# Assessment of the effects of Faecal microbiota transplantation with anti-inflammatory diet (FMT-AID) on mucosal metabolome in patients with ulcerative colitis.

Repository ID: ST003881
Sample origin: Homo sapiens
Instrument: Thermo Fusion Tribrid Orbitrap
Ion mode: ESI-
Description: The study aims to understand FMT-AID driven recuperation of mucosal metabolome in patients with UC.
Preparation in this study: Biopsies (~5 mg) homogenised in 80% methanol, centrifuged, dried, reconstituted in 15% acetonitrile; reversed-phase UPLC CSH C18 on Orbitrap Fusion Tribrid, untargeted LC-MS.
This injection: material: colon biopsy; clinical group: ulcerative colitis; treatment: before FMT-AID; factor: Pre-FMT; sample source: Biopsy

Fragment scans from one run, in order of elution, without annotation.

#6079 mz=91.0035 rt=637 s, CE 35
54.3684 Th, 85
55.6500 Th, 77
56.2630 Th, 86
60.8741 Th, 79
75.1247 Th, 83
78.8145 Th, 100
81.4852 Th, 97

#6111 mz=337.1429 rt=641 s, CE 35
96.9598 Th, 100
102.0179 Th, 12
149.9694 Th, 17
149.9777 Th, 18
149.9863 Th, 21
149.9960 Th, 25
150.0037 Th, 26
309.2051 Th, 12
316.0979 Th, 14
320.7065 Th, 12

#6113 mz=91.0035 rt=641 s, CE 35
50.0920 Th, 98
58.1885 Th, 99
59.6541 Th, 92
60.0438 Th, 88
64.5515 Th, 90
73.4821 Th, 76
73.7947 Th, 100

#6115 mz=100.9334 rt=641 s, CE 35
57.9736 Th, 6
67.0902 Th, 6
70.0522 Th, 6
79.0670 Th, 7
83.9307 Th, 49
100.9333 Th, 100

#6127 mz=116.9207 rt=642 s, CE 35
73.0292 Th, 4
99.9255 Th, 100
100.9257 Th, 6

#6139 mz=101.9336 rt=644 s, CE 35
83.9306 Th, 100
84.9308 Th, 31
99.0728 Th, 29
99.9256 Th, 72
101.9336 Th, 70

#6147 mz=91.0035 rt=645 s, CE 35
56.8600 Th, 97
63.8140 Th, 88
69.3749 Th, 92
80.0943 Th, 89
80.7767 Th, 87
83.2968 Th, 83
83.4294 Th, 100
84.7409 Th, 85

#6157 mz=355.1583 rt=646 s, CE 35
59.0134 Th, 4
84.9384 Th, 28
85.0292 Th, 2
99.9255 Th, 13
100.9334 Th, 27
116.9282 Th, 100
183.0117 Th, 5
311.1672 Th, 7
355.1579 Th, 72

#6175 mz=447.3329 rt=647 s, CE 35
61.9880 Th, 6
78.9588 Th, 33
96.9600 Th, 6
110.9848 Th, 6
149.0007 Th, 16
167.0113 Th, 11
191.9186 Th, 7
279.2329 Th, 100
280.2367 Th, 11
311.1685 Th, 7

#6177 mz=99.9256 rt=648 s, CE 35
61.8419 Th, 16
63.3322 Th, 17
84.8491 Th, 18
99.9256 Th, 100

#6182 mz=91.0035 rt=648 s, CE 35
50.2948 Th, 80
50.8671 Th, 69
54.5528 Th, 90
54.7396 Th, 76
60.2809 Th, 81
62.9902 Th, 100
68.2022 Th, 70

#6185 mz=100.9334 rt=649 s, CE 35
57.0344 Th, 4
58.9253 Th, 6
76.0221 Th, 6
83.9306 Th, 48
90.1132 Th, 4
100.9334 Th, 100

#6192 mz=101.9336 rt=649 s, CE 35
61.9227 Th, 45
83.9306 Th, 100
84.9307 Th, 60
99.9255 Th, 81
101.9336 Th, 88

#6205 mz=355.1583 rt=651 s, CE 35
79.9573 Th, 3
84.9384 Th, 23
85.0292 Th, 3
99.9255 Th, 10
100.9333 Th, 25
116.9282 Th, 100
183.0118 Th, 6
293.1576 Th, 3
311.1675 Th, 5
355.1579 Th, 63

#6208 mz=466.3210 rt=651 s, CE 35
78.9587 Th, 100
140.0115 Th, 30
152.9955 Th, 14
196.0378 Th, 26
197.0415 Th, 13
198.0421 Th, 11
267.2696 Th, 11
268.2726 Th, 12
269.2760 Th, 12
466.3208 Th, 77

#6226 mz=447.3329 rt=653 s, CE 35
61.9881 Th, 6
78.9587 Th, 40
100.9332 Th, 5
110.9849 Th, 12
149.0006 Th, 15
167.0110 Th, 10
279.2329 Th, 100
280.2371 Th, 5
311.1688 Th, 9
321.1484 Th, 5

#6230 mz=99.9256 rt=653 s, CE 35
56.9483 Th, 17
80.9848 Th, 17
83.9461 Th, 17
99.9255 Th, 100

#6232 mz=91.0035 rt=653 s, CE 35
54.1768 Th, 75
55.3596 Th, 100
57.4703 Th, 74
61.1949 Th, 80
82.0811 Th, 77

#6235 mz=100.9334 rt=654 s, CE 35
83.9306 Th, 42
94.9813 Th, 5
100.9333 Th, 100

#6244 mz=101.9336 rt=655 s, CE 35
71.9841 Th, 32
83.9307 Th, 77
99.9255 Th, 100
101.9335 Th, 71

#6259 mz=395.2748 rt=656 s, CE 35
59.0135 Th, 35
78.0911 Th, 31
78.9588 Th, 39
96.9598 Th, 100
142.1289 Th, 29
208.0185 Th, 30
311.0805 Th, 46
311.1677 Th, 33
340.2036 Th, 44
350.2920 Th, 32

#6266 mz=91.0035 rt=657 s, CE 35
59.6239 Th, 96
69.1587 Th, 100
69.4550 Th, 93
69.6093 Th, 82
73.3418 Th, 97

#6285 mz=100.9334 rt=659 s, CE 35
56.0147 Th, 4
83.9306 Th, 40
100.9333 Th, 100

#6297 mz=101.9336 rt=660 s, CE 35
51.0324 Th, 30
81.0026 Th, 28
83.9307 Th, 100
84.9309 Th, 31
91.0979 Th, 30
99.9254 Th, 69
101.9335 Th, 68

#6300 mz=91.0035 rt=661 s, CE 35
58.5295 Th, 100
73.0339 Th, 80
88.1644 Th, 88

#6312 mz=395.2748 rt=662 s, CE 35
57.9140 Th, 46
61.9880 Th, 52
78.9375 Th, 45
78.9588 Th, 41
85.8888 Th, 41
96.9598 Th, 100
165.9933 Th, 41
217.1500 Th, 41
282.2825 Th, 41
309.9269 Th, 43

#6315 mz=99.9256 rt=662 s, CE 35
52.7496 Th, 17
56.3513 Th, 17
56.7606 Th, 15
59.6900 Th, 14
99.9254 Th, 100

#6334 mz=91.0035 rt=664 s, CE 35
51.7845 Th, 87
52.0431 Th, 83
69.8574 Th, 100
82.9807 Th, 88

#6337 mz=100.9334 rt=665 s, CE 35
52.0447 Th, 6
59.0231 Th, 6
69.0980 Th, 8
83.9306 Th, 47
100.9333 Th, 100

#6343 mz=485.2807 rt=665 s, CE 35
71.9016 Th, 4
78.9589 Th, 13
79.9570 Th, 7
96.9598 Th, 11
143.0449 Th, 5
152.9956 Th, 12
157.0809 Th, 6
197.0215 Th, 9
256.2360 Th, 5
485.2822 Th, 100

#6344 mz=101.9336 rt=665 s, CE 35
83.9306 Th, 77
99.9254 Th, 63
101.9336 Th, 100

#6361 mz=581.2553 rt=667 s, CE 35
100.9333 Th, 100
130.9439 Th, 57

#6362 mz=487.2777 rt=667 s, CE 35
109.0520 Th, 43
116.8435 Th, 44
120.9823 Th, 46
146.0837 Th, 47
427.8154 Th, 54
487.2745 Th, 100

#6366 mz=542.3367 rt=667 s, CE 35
78.9587 Th, 11
224.0690 Th, 11
225.0729 Th, 6
226.0736 Th, 5
255.2328 Th, 91
256.2361 Th, 100
257.2391 Th, 72
480.3099 Th, 7
481.3127 Th, 24
482.3152 Th, 73

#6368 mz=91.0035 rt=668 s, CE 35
63.2372 Th, 78
65.5597 Th, 86
68.7338 Th, 100
69.4047 Th, 82
83.2023 Th, 82

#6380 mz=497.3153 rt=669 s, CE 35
78.9588 Th, 36
79.9571 Th, 77
96.9599 Th, 100
152.9958 Th, 18
163.0762 Th, 22
269.2472 Th, 29
300.2619 Th, 21
320.7667 Th, 15
390.3340 Th, 16
455.4946 Th, 16

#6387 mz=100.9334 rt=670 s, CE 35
54.0660 Th, 5
75.1044 Th, 5
83.9305 Th, 36
96.0246 Th, 5
100.9334 Th, 100

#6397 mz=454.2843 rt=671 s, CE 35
78.9587 Th, 28
96.9597 Th, 13
140.0115 Th, 8
152.9956 Th, 16
196.0378 Th, 13
197.0414 Th, 6
255.2327 Th, 71
256.2361 Th, 100
257.2390 Th, 85
454.2861 Th, 43

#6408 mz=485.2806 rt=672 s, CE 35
78.9588 Th, 17
96.9597 Th, 12
98.9555 Th, 5
149.0605 Th, 6
152.9956 Th, 8
173.1724 Th, 5
197.0216 Th, 7
255.2329 Th, 6
361.2188 Th, 5
485.2825 Th, 100

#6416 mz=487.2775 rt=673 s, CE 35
102.0161 Th, 72
145.1448 Th, 90
157.9356 Th, 76
184.8146 Th, 79
194.1018 Th, 74
234.1764 Th, 79
234.9878 Th, 77
406.2707 Th, 88
417.0621 Th, 77
487.2766 Th, 100

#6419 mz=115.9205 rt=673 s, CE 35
83.9306 Th, 3
97.9311 Th, 2
99.9255 Th, 100
115.9204 Th, 88

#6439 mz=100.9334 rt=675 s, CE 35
57.2510 Th, 5
65.1655 Th, 5
67.1519 Th, 6
75.6600 Th, 5
76.5986 Th, 5
79.4811 Th, 5
80.7860 Th, 5
83.9306 Th, 41
85.3148 Th, 5
100.9333 Th, 100

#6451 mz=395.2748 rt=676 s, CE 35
77.8924 Th, 48
90.9827 Th, 50
96.9598 Th, 73
142.1735 Th, 47
149.9642 Th, 48
149.9720 Th, 100
149.9817 Th, 90
149.9902 Th, 83
149.9988 Th, 73
318.0159 Th, 64

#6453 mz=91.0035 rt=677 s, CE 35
56.9634 Th, 96
61.6318 Th, 96
63.8154 Th, 100
76.9444 Th, 85

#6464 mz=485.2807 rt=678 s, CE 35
78.9588 Th, 19
79.9570 Th, 6
96.9597 Th, 14
124.0406 Th, 6
152.9955 Th, 18
155.9520 Th, 6
193.0436 Th, 6
256.2369 Th, 6
337.1320 Th, 31
485.2825 Th, 100

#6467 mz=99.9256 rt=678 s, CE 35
63.9703 Th, 20
77.9330 Th, 21
81.9549 Th, 21
99.9256 Th, 100

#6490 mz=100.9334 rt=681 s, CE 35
52.5718 Th, 5
54.2482 Th, 6
58.2629 Th, 6
70.3163 Th, 5
70.3249 Th, 5
83.9306 Th, 54
100.9333 Th, 100

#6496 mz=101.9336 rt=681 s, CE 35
82.0884 Th, 33
83.9307 Th, 100
99.9256 Th, 75
101.9335 Th, 61

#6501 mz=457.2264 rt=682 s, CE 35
99.9256 Th, 5
100.9333 Th, 100
116.9283 Th, 4
154.9438 Th, 2
172.9542 Th, 4
281.2482 Th, 2
353.0369 Th, 9
397.0998 Th, 6
457.2228 Th, 5

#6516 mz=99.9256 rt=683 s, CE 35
51.1285 Th, 17
52.6490 Th, 14
55.2537 Th, 13
75.2662 Th, 15
79.8490 Th, 14
80.7698 Th, 12
81.8085 Th, 15
94.7435 Th, 17
99.9256 Th, 100

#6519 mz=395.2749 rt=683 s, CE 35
78.9588 Th, 46
96.9599 Th, 98
149.9708 Th, 92
149.9787 Th, 100
149.9874 Th, 98
149.9961 Th, 75
150.0043 Th, 47
164.9320 Th, 45
194.9391 Th, 44
222.8468 Th, 47

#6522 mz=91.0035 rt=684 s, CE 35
53.9411 Th, 87
57.0675 Th, 100
69.9670 Th, 97
87.9939 Th, 93

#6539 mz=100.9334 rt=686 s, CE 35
66.0000 Th, 5
83.9306 Th, 36
100.9333 Th, 100

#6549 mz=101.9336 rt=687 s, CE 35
83.9306 Th, 87
84.9307 Th, 39
99.9255 Th, 55
101.9335 Th, 100

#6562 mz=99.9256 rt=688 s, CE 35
51.1708 Th, 22
52.8144 Th, 26
71.6170 Th, 23
76.7600 Th, 22
90.4268 Th, 26
93.3400 Th, 22
99.9256 Th, 100

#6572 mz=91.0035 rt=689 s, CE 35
50.9407 Th, 83
66.0297 Th, 74
78.9450 Th, 84
83.9975 Th, 100
86.0603 Th, 81

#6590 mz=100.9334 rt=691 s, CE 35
53.9740 Th, 4
80.0061 Th, 4
83.9306 Th, 43
100.9334 Th, 100

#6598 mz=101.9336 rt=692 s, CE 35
59.9523 Th, 42
83.9306 Th, 100
99.9256 Th, 73
101.9335 Th, 91

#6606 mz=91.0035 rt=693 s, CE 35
52.8437 Th, 84
56.7823 Th, 100
58.3564 Th, 73
60.3038 Th, 72
63.8226 Th, 95
66.0087 Th, 74

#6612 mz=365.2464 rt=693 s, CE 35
80.9649 Th, 31
96.9599 Th, 16
127.1095 Th, 10
189.9925 Th, 9
203.0672 Th, 9
209.9200 Th, 9
216.1521 Th, 9
297.1524 Th, 100
